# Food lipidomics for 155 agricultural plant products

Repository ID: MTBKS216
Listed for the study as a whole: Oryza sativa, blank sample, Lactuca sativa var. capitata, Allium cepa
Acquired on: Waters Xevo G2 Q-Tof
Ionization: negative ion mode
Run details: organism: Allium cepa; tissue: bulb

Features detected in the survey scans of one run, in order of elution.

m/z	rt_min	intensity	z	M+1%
263.8919	1.86	3.5e2	-	-
137.0134	1.86	3.9e2	-	-
299.8674	1.86	2.2e2	-	-
220.8517	1.87	2.1e2	-	-
671.4618	1.87	2.9e2	-	-
223.8410	1.88	3.3e2	-	-
670.4643	1.88	2.8e2	-	-
127.0513	1.88	2.4e2	-	-
195.8113	1.88	6.5e2	-	-
388.3023	1.89	3.6e2	-	-
257.8202	1.89	6.1e2	-	-
197.8088	1.89	5.3e2	-	-
693.4538	1.89	4.2e2	-	-
305.9371	1.89	2.6e2	-	-
134.8665	1.89	2.6e2	-	-
199.8028	1.89	3.1e2	-	-
144.8793	1.89	2.2e2	-	-
137.0084	1.91	5.5e2	-	-
160.8442	1.92	2.6e2	-	-
207.8354	1.92	1.9e2	-	-
132.8654	1.92	1.8e2	-	-
691.4333	1.93	3.7e2	-	-
220.8489	1.93	2.7e2	-	-
263.8892	1.94	4.1e2	-	-
162.8412	1.94	3.2e2	-	-
257.8171	1.94	3.8e2	-	-
223.8382	1.94	2.2e2	-	-
134.8950	1.94	1.9e2	-	-
301.8650	1.95	2.3e2	-	-
197.8103	1.95	3.9e2	-	-
199.8110	1.95	2.1e2	-	-
174.9532	1.95	1.9e2	-	-
210.9522	1.96	3.9e2	-	-
692.4538	1.96	3.5e2	-	-
180.9190	1.97	1.9e2	-	-
318.7258	1.97	1.9e2	-	-
109.0380	1.97	6.7e2	-	-
691.4573	1.97	3.7e2	-	-
199.8043	1.97	2.8e2	-	-
222.8415	1.98	2.7e2	-	-
671.4687	1.98	2.7e2	-	-
252.9969	1.98	2.1e2	-	-
259.8168	1.99	2.5e2	-	-
210.9505	1.99	2.4e2	-	-
146.9411	1.99	2.3e2	-	-
148.0539	1.99	3.2e2	-	-
123.0549	1.99	2.2e2	-	-
187.8656	1.99	1.9e2	-	-
134.0366	2.00	2.4e2	-	-
693.4492	2.01	2.8e2	-	-
162.8391	2.02	3.2e2	-	-
160.8441	2.03	2.6e2	-	-
137.0119	2.03	2.1e2	-	-
102.9527	2.04	1.9e2	-	-
414.3165	2.04	4.2e2	-	-
263.8888	2.04	4.2e2	-	-
259.8203	2.05	2.7e2	-	-
144.8817	2.06	3.1e2	-	-
303.9337	2.06	2.5e2	-	-
142.8794	2.06	2.4e2	-	-
223.8422	2.06	3.7e2	-	-
297.8728	2.06	3.2e2	-	-
261.8950	2.07	4.5e2	-	-
255.8242	2.07	4.9e2	-	-
322.7131	2.07	4.6e2	-	-
199.8046	2.08	3.5e2	-	-
671.4525	2.08	2.3e2	-	-
341.0474	2.08	1.8e2	-	-
693.4360	2.08	3.2e2	-	-
322.7243	2.08	2.5e2	-	-
123.0552	2.08	3.3e2	-	-
160.8421	2.09	4.8e2	-	-
670.4439	2.09	3.4e2	-	-
106.0415	2.09	3.4e2	-	-
303.9436	2.09	2.2e2	-	-
257.8166	2.10	3.7e2	-	-
320.7213	2.10	3.1e2	-	-
263.8878	2.11	2.9e2	-	-
257.8202	2.11	5.0e2	-	-
259.8133	2.11	2.1e2	-	-
162.8431	2.12	3.1e2	-	-
142.8833	2.12	2.4e2	-	-
672.4588	2.12	2.1e2	-	-
297.8731	2.12	3.0e2	-	-
182.8330	2.12	1.9e2	-	-
106.0393	2.13	1.8e2	-	-
158.9742	2.14	4.8e2	-	-
101.9313	2.14	3.1e2	-	-
494.2940	2.14	3.1e2	-	-
724.3508	2.15	3.1e2	-	-
663.3488	2.15	2.4e2	-	-
648.4073	2.16	2.0e2	-	-
493.2938	2.17	5.4e2	-	-
624.3889	2.17	4.1e2	-	-
602.3428	2.17	3.6e2	-	-
653.3847	2.17	2.4e2	-	-
1175.7407	2.17	2.3e2	-	-
206.9715	2.17	1.8e2	-	-
116.9306	2.17	1.8e2	-	-
162.8395	2.18	3.9e2	-	-
627.3594	2.20	5.4e2	-	-
601.3357	2.21	1.8e2	-	-
255.8185	2.22	5.8e2	-	-
669.4476	2.22	5.0e2	-	-
263.8859	2.22	2.2e2	-	-
142.8797	2.22	3.6e2	-	-
693.4431	2.23	2.9e2	-	-
401.9211	2.23	2.4e2	-	-
600.3544	2.24	4.8e2	-	-
199.8052	2.24	3.0e2	-	-
691.4323	2.24	4.5e2	-	-
137.0121	2.24	2.4e2	-	-
388.2881	2.24	2.8e2	-	-
222.8406	2.24	1.8e2	-	-
399.9272	2.25	1.9e2	-	-
132.8683	2.26	2.0e2	-	-
144.9211	2.26	2.6e2	-	-
144.8822	2.27	2.7e2	-	-
142.8817	2.27	2.1e2	-	-
303.9433	2.27	3.1e2	-	-
694.4538	2.27	2.8e2	-	-
124.0536	2.27	1.8e2	-	-
160.8386	2.28	3.0e2	-	-
324.7115	2.28	2.1e2	-	-
197.8074	2.28	6.4e2	-	-
257.8155	2.28	3.9e2	-	-
463.0842	2.29	4.4e2	-	-
321.8964	2.29	2.6e2	-	-
305.9396	2.29	2.4e2	-	-
177.9021	2.30	3.2e2	-	-
263.8871	2.30	3.5e2	-	-
210.9486	2.30	2.2e2	-	-
134.8920	2.30	2.1e2	-	-
220.8447	2.30	1.8e2	-	-
134.0345	2.30	2.5e2	-	-
322.7175	2.31	5.7e2	-	-
259.8184	2.32	5.2e2	-	-
695.4698	2.32	2.1e2	-	-
142.8804	2.32	1.8e2	-	-
303.9384	2.33	5.4e2	-	-
144.8843	2.34	2.4e2	-	-
199.8040	2.34	2.8e2	-	-
611.3721	2.36	2.6e2	-	-
691.4385	2.36	2.9e2	-	-
261.8915	2.36	4.2e2	-	-
322.7110	2.37	5.1e2	-	-
695.4612	2.37	5.6e2	-	-
144.9286	2.37	3.5e2	-	-
101.9361	2.38	2.0e2	-	-
124.0515	2.38	1.8e2	-	-
144.8813	2.38	3.8e2	-	-
319.7696	2.38	1.8e2	-	-
257.8210	2.39	6.4e2	-	-
414.2988	2.39	3.0e2	-	-
162.8399	2.39	2.2e2	-	-
223.8400	2.40	3.1e2	-	-
303.9373	2.40	3.9e2	-	-
134.0379	2.40	2.0e2	-	-
197.8111	2.41	4.3e2	-	-
263.8931	2.41	2.9e2	-	-
299.8608	2.41	2.1e2	-	-
144.9208	2.41	1.8e2	-	-
137.0089	2.41	1.8e2	-	-
144.8844	2.42	3.3e2	-	-
259.8168	2.42	3.1e2	-	-
691.4305	2.42	4.4e2	-	-
297.8682	2.42	3.6e2	-	-
399.9241	2.42	1.8e2	-	-
220.8458	2.43	2.3e2	-	-
210.9476	2.43	2.2e2	-	-
386.2748	2.43	6.4e2	1	18
162.8393	2.44	3.2e2	-	-
422.2522	2.44	2.2e2	-	-
261.8940	2.44	5.4e2	-	-
109.0406	2.45	6.7e2	-	-
299.8676	2.45	2.5e2	-	-
107.0247	2.45	2.2e2	-	-
195.8156	2.45	3.8e2	-	-
303.9380	2.45	2.7e2	-	-
463.0850	2.45	2.2e2	-	-
174.9561	2.46	1.9e2	-	-
142.8806	2.46	2.0e2	-	-
670.4519	2.47	3.5e2	-	-
693.4535	2.47	3.3e2	1	54
610.3584	2.47	2.8e2	-	-
197.8105	2.47	5.4e2	-	-
102.9300	2.47	4.9e2	-	-
671.4559	2.47	4.7e2	1	34
137.0119	2.48	2.9e2	-	-
341.9137	2.48	2.3e2	-	-
259.8175	2.48	1.8e2	-	-
106.0428	2.49	4.7e2	-	-
160.8427	2.49	3.1e2	-	-
691.4276	2.49	2.4e2	-	-
199.8060	2.49	5.2e2	-	-
263.8926	2.49	4.5e2	-	-
322.7123	2.49	3.5e2	-	-
257.8167	2.50	5.7e2	-	-
134.8909	2.50	4.5e2	-	-
223.8382	2.50	3.1e2	-	-
324.7108	2.50	2.6e2	-	-
320.7133	2.52	4.1e2	-	-
694.4521	2.52	2.1e2	-	-
144.9244	2.53	3.1e2	-	-
123.0544	2.53	2.5e2	-	-
160.8395	2.53	3.5e2	-	-
261.8963	2.54	5.1e2	-	-
174.9587	2.54	2.4e2	-	-
125.8679	2.54	2.1e2	-	-
670.4598	2.54	3.5e2	-	-
255.8248	2.55	5.8e2	-	-
197.8076	2.55	5.3e2	-	-
670.4380	2.55	1.8e2	-	-
299.8681	2.56	1.8e2	-	-
412.2933	2.56	3.0e2	-	-
261.8912	2.57	4.3e2	-	-
169.8800	2.57	5.0e2	-	-
162.8350	2.58	3.8e2	-	-
142.8836	2.58	3.7e2	-	-
303.9393	2.58	2.9e2	-	-
691.4219	2.59	3.7e2	1	33
223.8404	2.59	3.2e2	-	-
322.7077	2.59	2.7e2	-	-
200.8614	2.59	2.5e2	-	-
671.4622	2.60	5.8e2	-	-
610.3743	2.60	2.2e2	-	-
696.4660	2.60	2.1e2	-	-
160.8402	2.60	2.1e2	-	-
137.0110	2.61	3.1e2	-	-
324.7263	2.62	5.3e2	-	-
670.4583	2.62	3.1e2	-	-
217.8516	2.62	2.6e2	-	-
693.4417	2.62	4.0e2	1	50
107.0250	2.63	5.0e2	-	-
320.7198	2.63	4.9e2	-	-
261.8948	2.64	4.1e2	-	-
116.9274	2.64	2.2e2	-	-
259.8153	2.64	2.9e2	-	-
408.1617	2.65	3.9e2	-	-
257.8170	2.66	6.2e2	-	-
199.8040	2.66	3.5e2	-	-
691.4334	2.66	3.4e2	-	-
320.7099	2.66	3.1e2	-	-
303.9406	2.66	3.5e2	-	-
174.9547	2.66	1.8e2	-	-
399.9320	2.67	2.4e2	-	-
160.8449	2.69	3.8e2	-	-
261.8981	2.69	5.2e2	-	-
693.4551	2.69	5.0e2	-	-
670.4445	2.69	3.0e2	-	-
259.8185	2.69	1.9e2	-	-
142.8822	2.70	3.0e2	-	-
162.8418	2.70	6.6e2	-	-
162.8377	2.71	2.8e2	-	-
322.7181	2.71	6.7e2	-	-
137.0072	2.71	3.2e2	-	-
144.8830	2.74	5.3e2	-	-
465.3092	2.75	4.8e2	-	-
695.4566	2.75	1.8e2	-	-
257.8218	2.75	6.2e2	-	-
263.8958	2.76	3.8e2	-	-
223.8407	2.76	2.6e2	-	-
671.4667	2.76	5.7e2	-	-
694.4557	2.77	4.0e2	-	-
297.8634	2.77	2.4e2	-	-
263.8860	2.77	3.6e2	-	-
106.0404	2.77	2.6e2	-	-
672.4740	2.78	1.9e2	-	-
142.8836	2.78	3.5e2	-	-
259.8119	2.78	3.3e2	-	-
322.7209	2.79	5.2e2	-	-
693.4460	2.79	5.0e2	-	-
199.8075	2.79	3.3e2	-	-
299.8697	2.79	2.8e2	-	-
305.9352	2.79	2.3e2	-	-
261.8933	2.79	6.0e2	-	-
174.9585	2.79	2.8e2	-	-
160.8446	2.80	4.0e2	-	-
297.8673	2.81	3.8e2	-	-
322.7119	2.81	3.0e2	-	-
695.4670	2.81	2.8e2	-	-
341.0450	2.81	2.5e2	-	-
174.9540	2.81	2.2e2	-	-
197.8105	2.82	5.8e2	-	-
299.8611	2.82	3.1e2	-	-
259.8203	2.83	5.0e2	-	-
257.8244	2.83	5.3e2	-	-
255.2257	2.83	2.4e2	-	-
106.0419	2.83	1.8e2	-	-
263.8894	2.84	3.1e2	-	-
137.0090	2.84	2.6e2	-	-
144.9198	2.84	1.9e2	-	-
199.8031	2.84	4.8e2	-	-
200.8635	2.84	1.8e2	-	-
144.8795	2.85	4.2e2	-	-
177.9079	2.85	1.8e2	-	-
159.9735	2.85	2.2e2	-	-
101.9347	2.85	1.9e2	-	-
691.4280	2.86	4.6e2	-	-
322.7161	2.86	3.5e2	-	-
695.4633	2.86	3.3e2	1	46
160.8353	2.86	2.0e2	-	-
144.9220	2.86	1.8e2	-	-
195.8112	2.87	6.4e2	-	-
384.1622	2.87	3.7e2	-	-
324.7062	2.87	5.0e2	-	-
374.1283	2.87	2.9e2	-	-
355.1541	2.88	3.4e2	-	-
416.0706	2.88	2.7e2	-	-
182.8398	2.88	2.4e2	-	-
162.8382	2.88	3.6e2	-	-
297.8743	2.88	3.2e2	-	-
102.9312	2.89	2.4e2	-	-
261.8949	2.90	3.2e2	-	-
671.4572	2.90	5.4e2	-	-
148.0528	2.90	2.2e2	-	-
466.3540	2.90	1.8e2	-	-
223.8370	2.91	3.1e2	-	-
257.8199	2.91	4.7e2	-	-
123.0578	2.92	3.3e2	-	-
297.8662	2.92	2.2e2	-	-
106.0429	2.92	2.1e2	-	-
195.8134	2.92	5.2e2	-	-
320.7144	2.92	2.5e2	-	-
339.9208	2.92	1.8e2	-	-
197.8070	2.93	5.6e2	-	-
695.4632	2.93	3.2e2	-	-
263.8902	2.93	3.1e2	-	-
116.9289	2.93	2.6e2	-	-
255.8239	2.93	4.1e2	-	-
144.8837	2.94	4.7e2	-	-
261.8973	2.94	4.0e2	-	-
697.4862	2.94	2.1e2	-	-
200.8609	2.94	2.3e2	-	-
318.7151	2.94	2.2e2	-	-
691.4359	2.95	4.2e2	-	-
399.9188	2.95	1.8e2	-	-
261.8929	2.96	5.6e2	-	-
162.8409	2.97	4.1e2	-	-
692.4226	2.97	2.0e2	-	-
197.8103	2.97	6.0e2	-	-
101.9281	2.97	4.2e2	-	-
299.8696	2.97	2.8e2	-	-
297.8694	2.97	1.9e2	-	-
322.7119	2.98	4.5e2	-	-
223.8411	2.98	2.9e2	-	-
324.7214	2.98	2.7e2	-	-
199.8011	2.98	2.9e2	-	-
162.8370	2.98	2.1e2	-	-
144.8787	3.00	3.1e2	-	-
200.8563	3.00	2.3e2	-	-
257.8192	3.00	4.8e2	-	-
693.4456	3.00	4.5e2	-	-
694.4518	3.00	3.7e2	-	-
299.8640	3.00	3.1e2	-	-
160.8448	3.00	2.7e2	-	-
142.8851	3.00	1.9e2	-	-
196.8818	3.00	1.8e2	-	-
227.7928	3.01	3.1e2	-	-
106.0444	3.01	2.1e2	-	-
322.7135	3.02	4.4e2	-	-
692.4350	3.02	2.4e2	-	-
671.4718	3.03	4.5e2	-	-
118.9246	3.03	2.0e2	-	-
692.4180	3.03	3.7e2	-	-
697.4773	3.04	2.2e2	1	48
106.0403	3.04	2.0e2	-	-
159.9789	3.04	2.0e2	-	-
305.9389	3.04	2.7e2	-	-
692.4552	3.04	2.6e2	-	-
263.8946	3.05	2.1e2	-	-
261.8975	3.05	2.3e2	-	-
691.4317	3.06	6.4e2	-	-
324.7150	3.07	2.0e2	-	-
134.8943	3.07	3.4e2	-	-
261.9962	3.07	2.8e2	-	-
142.8859	3.08	4.0e2	-	-
263.8866	3.08	3.9e2	-	-
225.7970	3.08	2.5e2	-	-
124.0503	3.08	1.8e2	-	-
162.8390	3.09	3.8e2	-	-
169.8313	3.09	2.0e2	-	-
109.0410	3.09	6.5e2	-	-
672.4675	3.09	2.6e2	-	-
693.4577	3.10	3.7e2	-	-
144.8812	3.10	3.2e2	-	-
297.8694	3.10	2.6e2	-	-
257.8182	3.10	3.2e2	-	-
134.0347	3.10	1.8e2	-	-
136.0523	3.11	2.4e2	-	-
695.4743	3.11	4.1e2	-	-
159.9745	3.12	2.6e2	-	-
177.9019	3.12	2.0e2	-	-
322.7197	3.12	6.7e2	-	-
320.7175	3.12	3.6e2	-	-
160.8442	3.13	6.0e2	-	-
754.5102	3.13	2.4e2	-	-
102.9349	3.13	2.0e2	-	-
318.7209	3.13	2.7e2	-	-
169.8756	3.13	2.3e2	-	-
